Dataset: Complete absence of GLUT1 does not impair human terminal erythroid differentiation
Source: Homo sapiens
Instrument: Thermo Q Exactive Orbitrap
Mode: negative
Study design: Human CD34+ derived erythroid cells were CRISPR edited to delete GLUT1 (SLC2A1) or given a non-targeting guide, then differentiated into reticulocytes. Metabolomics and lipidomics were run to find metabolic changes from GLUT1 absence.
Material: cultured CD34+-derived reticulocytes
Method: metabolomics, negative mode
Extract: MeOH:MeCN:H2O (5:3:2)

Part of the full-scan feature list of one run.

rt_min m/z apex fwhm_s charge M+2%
0.49 364.0260 7.3e4 2 - -
0.50 342.0438 3.6e5 2 1 3
0.50 419.9871 2.7e5 2 1 -
0.50 663.1137 9.0e4 2 1 -
0.51 320.0618 3.0e6 3 1 2
0.51 302.0513 2.2e6 3 1 2
0.51 240.0508 5.8e5 3 1 1
0.51 422.0871 1.9e5 3 1 5
0.51 216.0505 1.2e5 3 1 -
0.51 608.0033 1.0e5 2 1 -
0.51 110.0230 9.2e4 6 1 -
0.52 579.0263 4.1e5 3 1 5
0.52 286.9336 1.3e5 4 1 -
0.52 586.0210 1.0e5 3 1 -
0.52 364.8767 8.4e4 2 1 -
0.53 264.9515 3.1e6 5 1 2
0.53 166.9738 7.0e5 5 - -
0.53 530.9105 1.3e5 3 1 5
0.53 506.0540 8.7e4 3 1 -
0.53 742.0680 8.2e4 5 1 5
0.53 402.9943 7.3e4 4 1 -
0.53 606.0737 8.3e5 5 - -
0.53 338.9882 3.5e5 5 1 -
0.53 611.1440 3.2e5 5 1 14
0.53 565.0470 2.9e5 5 1 5
0.53 418.0291 2.7e5 3 1 4
0.53 354.0609 1.4e5 4 1 -
0.53 305.0685 1.2e5 5 2 -
0.53 302.5331 8.4e4 4 2 -
0.53 604.0693 7.4e4 4 - -
0.53 362.9190 7.3e4 2 - -
0.53 527.9699 6.1e4 6 1 -
0.53 338.0661 5.9e4 4 - -
0.54 282.9527 8.5e4 3 - -
0.55 85.0281 7.1e4 3 - -
0.56 275.0171 1.8e5 5 1 -
0.56 289.0675 1.3e5 5 - -
0.56 261.0724 1.0e5 4 - -
0.56 286.0677 9.8e4 6 1 -
0.56 271.0568 8.6e4 6 1 -
0.56 275.0077 8.5e4 5 - -
0.56 182.9957 5.8e4 4 - -
0.57 133.0127 2.2e6 3 1 1
0.57 147.0285 1.8e6 3 1 2
0.57 505.9876 1.5e6 5 1 3
0.57 132.9448 1.2e6 1 - -
0.57 184.9845 1.0e6 4 - -
0.57 129.0178 8.5e5 3 1 -
0.57 261.0376 4.4e5 3 1 -
0.57 115.0021 4.1e5 3 1 -
0.57 304.0783 2.5e5 6 1 -
0.57 349.0544 2.2e5 4 1 -
0.57 317.0573 1.8e5 5 - -
0.57 607.0772 1.7e5 5 - -
0.57 85.0278 1.6e5 3 - -
0.57 393.1083 1.0e5 3 - -
0.57 362.9286 8.3e4 3 - -
0.57 92.9263 8.2e4 1 - -
0.57 111.0072 1.3e6 3 1 1
0.57 174.0396 1.3e5 3 - -
0.58 191.0186 1.2e7 3 1 1
0.58 259.0220 1.2e6 3 1 -
0.58 117.0178 1.7e5 3 1 -
0.58 268.9829 1.6e5 2 - -
0.58 343.0907 1.3e5 2 1 -
0.58 356.9992 1.2e5 3 - -
0.58 229.0112 1.1e5 3 - -
0.58 303.0942 1.1e5 3 1 -
0.58 319.0432 1.0e5 3 - -
0.58 189.0506 8.9e4 3 - -
0.58 244.0222 8.2e4 2 - -
0.58 390.8998 7.8e4 2 - -
0.58 274.1042 7.6e4 3 - -
0.58 412.8819 7.4e4 2 - -
0.58 391.0943 6.1e4 2 - -
0.58 194.9454 3.1e6 2 - -
0.58 176.9348 2.8e6 2 - -
0.58 171.0052 2.4e6 3 1 13
0.58 426.0218 8.0e5 3 1 6
0.58 251.0702 5.7e5 2 1 -
0.58 292.9231 3.2e5 2 - -
0.58 216.9276 2.9e5 3 - -
0.58 158.9241 2.7e5 2 - -
0.58 289.0326 2.4e5 3 1 -
0.58 314.9051 2.2e5 2 - -
0.58 241.0113 2.0e5 3 - -
0.58 523.0761 1.8e5 2 1 40
0.58 196.8939 1.8e5 3 - -
0.58 333.0589 1.0e5 3 - -
0.58 585.0765 8.7e4 2 1 -
0.58 300.0485 8.1e4 3 - -
0.58 168.9895 7.5e4 3 - -
0.58 196.9498 6.5e4 2 - -
0.59 96.9679 3.6e7 2 1 1
0.59 146.0445 4.3e6 3 1 1
0.59 261.0282 1.6e6 2 1 5
0.59 134.9419 1.4e6 2 - -
0.59 161.0443 4.5e5 3 1 -
0.59 245.0426 4.4e5 2 1 -
0.59 267.0718 2.8e5 2 1 -
0.59 176.0553 1.5e5 2 - -
0.59 174.9457 1.4e5 2 - -
0.59 195.9751 1.2e5 1 - -
0.59 158.0445 1.0e5 2 - -
0.59 193.9780 9.3e4 1 - -
0.59 388.0650 7.3e4 2 - -
0.59 317.1462 7.3e4 1 - -
0.59 78.9574 7.7e6 2 - -
0.59 179.0549 5.7e6 2 1 1
0.59 132.9448 3.7e6 2 - -
0.59 132.0287 3.2e6 3 1 1
0.59 135.0284 9.8e5 2 1 -
0.59 149.0442 6.7e5 2 - -
0.59 195.0500 5.3e5 2 1 -
0.59 162.0395 5.0e5 2 - -
0.59 177.0393 4.9e5 2 1 -
0.59 308.0983 4.5e5 2 1 -
0.59 326.0645 3.4e5 1 - -
0.59 87.0071 3.0e5 3 - -
0.59 102.0544 2.0e5 3 - -
0.59 211.0005 1.8e5 2 - -
0.59 105.0177 1.6e5 2 - -
0.59 198.9169 1.3e5 2 - -
0.59 70.9444 1.2e5 1 - -
0.59 304.0608 1.2e5 3 - -
0.59 166.8341 1.1e5 1 - -
0.59 193.0343 1.1e5 2 - -
0.59 72.9414 9.3e4 1 - -
0.59 124.9899 8.2e4 2 - -
0.59 318.0760 6.2e4 2 - -
0.60 128.0338 2.3e6 2 1 -
0.60 134.8932 2.2e6 2 - -
0.60 290.0878 1.9e6 2 1 -
0.60 154.9269 1.9e6 1 - -
0.60 131.0447 9.3e5 2 - -
0.60 104.0337 8.6e5 2 - -
0.60 136.8902 7.0e5 2 - -
0.60 347.0395 6.8e5 1 - -
0.60 253.0859 6.5e5 2 1 -
0.60 156.9240 6.3e5 1 - -
0.60 287.0518 3.6e5 2 1 -
0.60 162.8412 3.5e5 1 - -
0.60 111.0184 3.4e5 2 - -
0.60 164.8386 3.3e5 2 - -
0.60 232.0821 3.0e5 1 - -
0.60 135.8933 2.8e5 2 - -
0.60 136.9162 2.6e5 1 - -
0.60 214.0478 2.3e5 2 - -
0.60 204.0036 2.2e5 1 - -
0.60 128.8906 2.1e5 1 - -
0.60 113.0341 1.9e5 1 - -
0.60 334.1253 1.5e5 1 - -
0.60 204.0869 1.2e5 2 - -
0.60 200.0556 1.2e5 1 - -
0.60 99.9241 1.1e5 1 - -
0.60 114.0181 9.2e4 2 - -
0.60 274.8868 8.1e4 1 - -
0.60 163.0599 7.1e4 2 - -
0.60 190.0710 6.8e4 2 - -
0.61 92.9264 1.6e7 1 - -
0.61 94.9234 1.1e7 1 - -
0.61 306.0762 1.0e7 1 1 4
0.61 145.0605 5.1e6 1 1 -
0.61 89.0228 3.5e6 2 1 -
0.61 268.8006 2.3e6 1 - -
0.61 150.8853 1.5e6 1 - -
0.61 152.8824 1.5e6 1 - -
0.61 266.8036 1.4e6 1 - -
0.61 284.7746 1.4e6 1 - -
0.61 108.9004 1.2e6 1 - -
0.61 328.0583 1.0e6 1 1 -
0.61 210.8415 9.6e5 1 - -
0.61 286.7717 9.3e5 1 - -
0.61 127.0498 7.9e5 2 - -
0.61 208.8444 7.3e5 1 - -
0.61 110.8974 7.1e5 1 - -
0.61 154.8794 4.9e5 1 - -
0.61 212.8386 4.2e5 1 - -
0.61 116.9270 3.9e5 2 - -
0.61 88.0387 3.8e5 3 - -
0.61 377.0853 2.9e5 2 - -
0.61 386.0167 2.9e5 1 - -
0.61 344.0321 2.3e5 1 - -
0.61 272.0885 1.8e5 2 - -
0.61 112.8943 1.2e5 1 - -
0.61 379.0822 9.0e4 1 - -
0.61 288.0656 8.0e4 1 - -
0.61 215.0320 2.2e6 2 1 33
0.61 203.0196 5.3e5 1 1 36
0.61 104.9523 4.6e5 2 - -
0.61 322.0688 2.9e5 2 - -
0.61 353.0084 2.8e5 2 - -
0.61 146.9817 2.0e5 1 - -
0.61 355.0053 2.0e5 1 - -
0.61 275.0537 1.7e5 1 - -
0.61 410.9669 1.3e5 1 - -
0.61 161.9927 1.2e5 2 - -
0.61 428.9379 1.2e5 1 - -
0.61 426.9407 1.2e5 1 - -
0.61 160.9141 1.1e5 1 - -
0.61 164.9558 1.1e5 2 - -
0.61 486.8965 1.0e5 1 - -
0.61 189.0038 9.8e4 2 - -
0.61 242.9181 7.7e4 1 - -
0.61 228.9021 6.8e4 2 - -
0.61 193.0642 6.3e4 2 - -
0.62 237.0907 6.8e7 2 1 4
0.62 295.0496 8.0e6 1 1 36
0.62 141.0155 2.7e6 7 - -
0.62 497.1716 2.2e6 2 1 8
0.62 311.0237 1.7e6 2 1 42
0.62 102.9552 1.7e6 2 - -
0.62 116.9709 1.3e6 2 - -
0.62 79.9558 1.1e6 1 - -
0.62 349.1048 5.1e5 1 - -
0.62 74.0231 4.9e5 2 - -
0.62 118.9680 3.9e5 2 - -
0.62 71.0122 3.1e5 2 - -
0.62 363.0373 3.1e5 1 - -
0.62 213.0484 3.0e5 2 - -
0.62 118.0494 2.9e5 2 - -
0.62 157.0105 2.7e5 2 - -
0.62 555.1300 2.4e5 1 - -
0.62 217.0476 2.4e5 2 - -
0.62 368.9822 2.1e5 1 - -
0.62 145.9976 1.9e5 1 - -
0.62 157.1221 1.7e5 2 - -
0.62 417.1545 1.5e5 1 - -
0.62 346.0555 1.5e5 1 - -
0.62 142.0107 1.5e5 2 - -
0.62 405.1421 1.5e5 1 - -
0.62 370.9794 1.4e5 1 - -
0.62 377.0528 1.3e5 1 - -
0.62 378.1311 1.3e5 1 - -
0.62 445.0405 1.2e5 1 - -
0.62 118.9292 1.2e5 3 - -
0.62 176.0084 1.1e5 1 - -
0.62 227.0642 1.1e5 2 - -
0.62 197.0599 1.0e5 3 - -
0.62 252.9470 1.0e5 5 - -
0.62 420.9959 1.0e5 1 - -
0.62 436.9698 1.0e5 1 - -
0.62 239.0767 1.0e5 2 - -
0.62 223.0273 9.4e4 3 - -
0.62 438.9664 9.4e4 1 - -
0.62 219.0446 9.3e4 2 - -
0.62 629.0626 9.2e4 1 - -
0.62 613.0884 9.1e4 1 - -
0.62 365.0340 8.9e4 1 - -
0.62 269.0878 8.4e4 1 - -
0.62 299.0425 8.4e4 2 - -
0.62 147.9947 7.9e4 1 - -
0.62 172.0216 7.5e4 2 - -
0.62 235.0749 7.3e4 1 - -
0.62 93.9716 7.1e4 1 - -
0.62 136.0062 6.7e4 1 - -
0.62 280.9780 6.5e4 2 - -
0.62 171.0263 6.5e4 1 - -
0.62 357.0499 6.4e4 2 - -
0.62 305.0785 6.9e6 2 - -
0.62 319.0941 2.2e6 2 1 4
0.62 321.0524 1.1e6 2 - -
0.62 181.0706 1.1e6 2 - -
0.62 513.1453 6.0e5 1 1 20
0.62 335.0682 4.8e5 2 - -
0.62 156.0265 3.8e5 2 - -
0.62 238.0892 3.8e5 2 - -
0.62 348.1206 3.1e5 1 - -
0.62 373.0658 3.0e5 2 1 -
0.62 387.0817 2.4e5 2 - -
0.62 475.1897 2.3e5 1 - -
0.62 119.0334 2.1e5 2 - -
0.62 334.1051 1.9e5 1 - -
0.62 113.0228 1.8e5 2 - -
0.62 401.0970 1.7e5 2 - -
0.62 225.0610 1.7e5 2 - -
0.62 101.0228 1.6e5 3 - -
0.62 186.0373 1.5e5 2 - -
0.62 571.1046 1.5e5 2 1 44
0.62 379.0112 1.4e5 1 - -
0.62 170.0424 1.2e5 2 - -
0.62 403.0554 1.0e5 1 - -
0.62 364.1168 9.7e4 1 - -
0.62 469.0843 9.2e4 2 - -
0.62 143.0335 9.1e4 2 - -
0.62 431.0245 8.2e4 2 - -
0.62 581.1332 7.6e4 1 - -
0.62 171.1015 5.9e4 2 - -
0.63 154.0609 1.8e5 2 - -
0.63 662.1018 1.2e5 1 - -
0.63 455.0689 1.2e5 2 - -
0.63 540.0532 1.2e5 1 - -
0.63 389.0398 1.1e5 2 - -
0.63 441.0533 1.1e5 1 - -
0.63 457.0273 9.1e4 2 - -
0.63 83.0234 8.3e4 3 - -
0.63 189.0871 8.1e4 1 - -
0.63 471.0428 7.9e4 2 - -
0.63 259.0733 7.5e4 2 - -
0.63 485.0585 7.0e4 2 - -
0.63 114.0545 1.7e5 1 - -
0.65 74.0231 9.7e4 2 - -
0.65 223.0193 1.8e5 7 1 -
0.65 218.1026 1.7e5 1 - -
0.65 198.0875 1.3e5 1 - -
0.65 305.0228 1.2e5 7 - -
0.65 138.0546 1.1e5 1 - -
0.65 378.1335 7.7e4 2 - -
0.66 126.9998 2.7e6 8 1 1
0.66 209.0035 2.8e5 7 1 -
0.66 156.9896 2.8e5 8 1 -
0.66 142.0189 9.6e4 7 - -
0.66 238.9311 6.9e4 7 - -
0.68 388.9842 8.7e4 5 1 -
0.69 262.9758 3.4e5 5 1 3
0.69 194.9877 3.3e5 6 1 -
0.69 276.9914 3.0e5 5 1 2
0.69 291.0072 2.3e5 6 1 -
0.69 292.9655 1.7e5 6 1 8
0.69 306.9811 1.4e5 5 - -
0.69 344.9788 1.3e5 5 1 8
0.69 358.9946 1.2e5 6 1 -
0.69 373.0101 8.3e4 6 1 -
0.69 224.9776 7.7e4 6 - -
0.69 320.9967 6.3e4 6 1 -
0.70 180.9719 3.4e5 8 1 2
0.70 248.9600 3.3e5 7 1 2
0.70 278.9497 2.2e5 6 1 7
0.70 330.9633 1.4e5 5 - -
0.70 346.9371 1.4e5 6 1 8
0.70 360.9529 1.4e5 5 1 8
0.70 374.9684 1.2e5 5 1 7
0.70 210.9618 9.5e4 6 - -
0.70 362.9113 8.2e4 7 1 17
0.70 376.9267 7.8e4 5 1 12
0.70 390.9425 6.8e4 5 1 15
0.70 428.9400 6.0e4 4 - -
0.70 316.9475 9.1e4 7 - -
0.71 112.9841 2.7e6 9 1 1
0.71 142.9738 2.8e5 9 1 9
0.71 332.9216 1.1e5 7 - -
0.71 294.9236 6.5e4 8 - -
0.73 264.9341 2.1e5 8 1 -
0.73 348.8955 7.5e4 7 - -
0.74 196.9460 1.2e5 8 1 7
0.74 280.9080 8.4e4 8 - -
0.75 128.9581 4.4e5 11 - -
0.83 84.9891 7.9e4 19 - -
1.58 134.8933 1.3e5 26 - -
1.68 359.1247 6.4e4 2 1 -
1.68 245.0926 6.4e6 2 1 -
1.68 313.0802 2.7e5 2 - -
1.68 203.0817 2.0e5 2 1 -
1.68 267.0749 1.4e5 2 - -
1.68 526.1649 7.2e4 2 - -
1.68 329.0544 6.4e4 2 - -
1.69 134.0598 7.8e4 2 - -
1.71 353.0488 7.7e5 2 1 4
1.71 371.0593 2.4e5 2 1 -
1.71 307.1121 1.1e5 2 1 -
1.71 182.0085 6.8e4 2 - -
1.72 221.0813 4.5e5 2 1 -
1.72 168.9882 1.8e5 2 - -
1.72 192.0479 1.2e5 2 - -
1.72 212.9785 5.9e4 2 - -
1.73 171.1016 1.8e5 3 1 -
1.73 245.1391 9.9e4 2 - -
1.73 174.9550 8.7e4 20 - -
1.73 115.0750 6.6e4 2 - -
1.73 172.9931 6.5e4 25 1 18
1.73 158.9773 6.4e4 17 1 -
1.74 313.1194 6.0e4 4 1 -
1.76 268.9828 6.9e4 2 - -
1.76 188.9708 6.5e4 52 - -
1.78 242.1757 8.6e4 2 - -
1.79 299.0442 3.4e5 5 - -
1.79 318.9795 1.0e5 2 - -
1.80 583.3598 6.6e4 2 1 -
1.81 121.0280 5.0e5 3 1 -
1.81 307.0649 8.1e4 6 1 7
1.81 443.1412 7.1e4 5 1 12
1.81 299.0985 1.3e5 6 1 8
1.81 221.0663 1.2e5 6 1 8
1.81 129.0907 8.0e4 13 1 -
1.81 286.0829 6.4e4 6 1 -
1.82 239.0771 3.3e6 6 1 7
1.82 285.0829 8.9e5 6 1 7
1.82 112.9841 4.1e5 10 - -
1.82 89.0228 3.7e5 15 1 7
1.82 275.0542 2.5e5 6 - -
1.82 240.0767 2.3e5 6 1 5
1.82 368.9763 1.4e5 2 - -
1.82 83.0235 1.0e5 42 1 4
1.82 277.0511 9.6e4 6 - -
1.82 194.9049 8.1e4 11 - -
1.82 412.9662 7.6e4 2 - -
1.83 242.1757 4.3e5 2 1 -
1.83 540.3303 1.9e5 5 1 6
1.83 126.9998 1.5e5 9 1 -
1.83 421.1867 9.6e4 2 - -
